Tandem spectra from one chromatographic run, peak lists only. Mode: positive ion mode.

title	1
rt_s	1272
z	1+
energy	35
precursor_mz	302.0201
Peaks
278.9130, 23
278.2333, 5
260.7703, 100
//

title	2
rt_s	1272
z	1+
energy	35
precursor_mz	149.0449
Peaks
133.0243, 100
121.1202, 4
//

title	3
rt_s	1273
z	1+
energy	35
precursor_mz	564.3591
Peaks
548.2469, 19
547.2551, 100
//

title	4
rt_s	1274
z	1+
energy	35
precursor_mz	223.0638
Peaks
209.1911, 11
207.0829, 100
//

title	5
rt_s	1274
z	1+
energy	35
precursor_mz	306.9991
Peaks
265.8378, 100
//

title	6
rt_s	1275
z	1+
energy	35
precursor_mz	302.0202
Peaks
278.9011, 24
278.2723, 5
260.7863, 100
//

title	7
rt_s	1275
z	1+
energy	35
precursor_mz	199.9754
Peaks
159.0027, 100
100.0776, 3
74.0756, 8
//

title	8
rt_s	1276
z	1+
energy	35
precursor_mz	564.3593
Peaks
548.2493, 23
547.1934, 100
//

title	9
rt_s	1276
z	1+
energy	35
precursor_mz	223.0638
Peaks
209.0385, 11
207.0691, 100
//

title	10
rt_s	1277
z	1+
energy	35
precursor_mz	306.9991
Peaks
265.9062, 100
//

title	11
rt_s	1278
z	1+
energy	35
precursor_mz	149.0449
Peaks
132.9886, 100
121.1151, 4
//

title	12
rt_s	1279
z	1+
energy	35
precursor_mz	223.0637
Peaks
209.0585, 12
208.1280, 19
207.0525, 100
205.2303, 3
182.9640, 17
//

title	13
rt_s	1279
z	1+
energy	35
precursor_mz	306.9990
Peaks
265.9819, 100
//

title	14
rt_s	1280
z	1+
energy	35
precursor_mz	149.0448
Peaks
133.0295, 100
121.1434, 3
//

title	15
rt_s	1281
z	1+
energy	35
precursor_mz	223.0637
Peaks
209.0579, 11
208.1102, 19
207.0936, 100
205.0957, 3
182.9350, 17
//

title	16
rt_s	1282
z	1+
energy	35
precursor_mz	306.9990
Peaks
283.7430, 7
265.8986, 100
//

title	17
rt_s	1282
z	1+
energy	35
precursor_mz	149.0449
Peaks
133.0253, 100
//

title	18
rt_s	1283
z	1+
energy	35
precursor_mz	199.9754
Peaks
158.9681, 100
74.0926, 6
//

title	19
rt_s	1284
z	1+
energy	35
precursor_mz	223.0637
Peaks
209.0745, 11
208.0803, 19
207.0588, 100
205.1541, 4
182.9279, 14
//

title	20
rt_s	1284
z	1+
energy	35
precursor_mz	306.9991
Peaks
283.7935, 7
283.0664, 3
265.9954, 100
//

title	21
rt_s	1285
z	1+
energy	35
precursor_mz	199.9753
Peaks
176.9363, 4
159.0029, 100
74.0695, 8
//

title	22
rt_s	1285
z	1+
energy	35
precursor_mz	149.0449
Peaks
133.0717, 100
//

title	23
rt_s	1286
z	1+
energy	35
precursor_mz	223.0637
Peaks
209.0861, 12
208.0706, 20
207.0822, 100
205.1396, 3
183.0141, 13
//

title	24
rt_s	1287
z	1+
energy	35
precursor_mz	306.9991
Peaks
283.5531, 6
265.9224, 100
//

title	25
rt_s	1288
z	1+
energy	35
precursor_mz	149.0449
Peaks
133.1017, 100
121.0420, 4
//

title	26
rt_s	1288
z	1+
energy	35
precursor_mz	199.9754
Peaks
176.8381, 3
158.9641, 100
//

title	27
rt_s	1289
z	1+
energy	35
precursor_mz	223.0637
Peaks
209.1140, 11
208.0918, 19
207.0659, 100
205.1051, 4
183.0898, 13
//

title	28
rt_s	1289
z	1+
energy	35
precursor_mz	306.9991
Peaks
283.7854, 5
265.9088, 100
//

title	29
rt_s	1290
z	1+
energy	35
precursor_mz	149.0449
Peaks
133.0345, 100
121.0923, 3
//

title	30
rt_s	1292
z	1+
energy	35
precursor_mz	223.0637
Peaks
209.0606, 11
208.0831, 20
207.1164, 100
183.0042, 9
//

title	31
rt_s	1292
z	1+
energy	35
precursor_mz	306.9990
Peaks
265.8621, 100
//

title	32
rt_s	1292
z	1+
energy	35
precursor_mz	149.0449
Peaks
132.9794, 100
//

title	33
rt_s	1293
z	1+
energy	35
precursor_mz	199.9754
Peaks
176.8517, 3
158.9437, 100
74.0576, 7
//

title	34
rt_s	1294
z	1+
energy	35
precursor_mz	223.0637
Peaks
209.0352, 10
208.1560, 20
207.1179, 100
183.0069, 11
//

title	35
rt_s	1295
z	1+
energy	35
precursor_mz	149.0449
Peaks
133.0271, 100
//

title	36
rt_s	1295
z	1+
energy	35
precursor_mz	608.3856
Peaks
591.2696, 100
//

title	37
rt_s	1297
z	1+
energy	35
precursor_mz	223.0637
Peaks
209.0790, 12
208.0298, 20
207.0798, 100
182.9517, 11
//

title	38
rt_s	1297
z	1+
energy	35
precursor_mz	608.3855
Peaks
591.3187, 100
547.3115, 4
//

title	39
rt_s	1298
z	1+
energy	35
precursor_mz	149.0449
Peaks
133.0652, 100
//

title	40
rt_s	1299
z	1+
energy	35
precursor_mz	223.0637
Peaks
209.0541, 11
208.0959, 19
207.0490, 100
183.0006, 10
//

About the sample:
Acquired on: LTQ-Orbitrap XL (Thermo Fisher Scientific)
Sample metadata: blank or medium control
Data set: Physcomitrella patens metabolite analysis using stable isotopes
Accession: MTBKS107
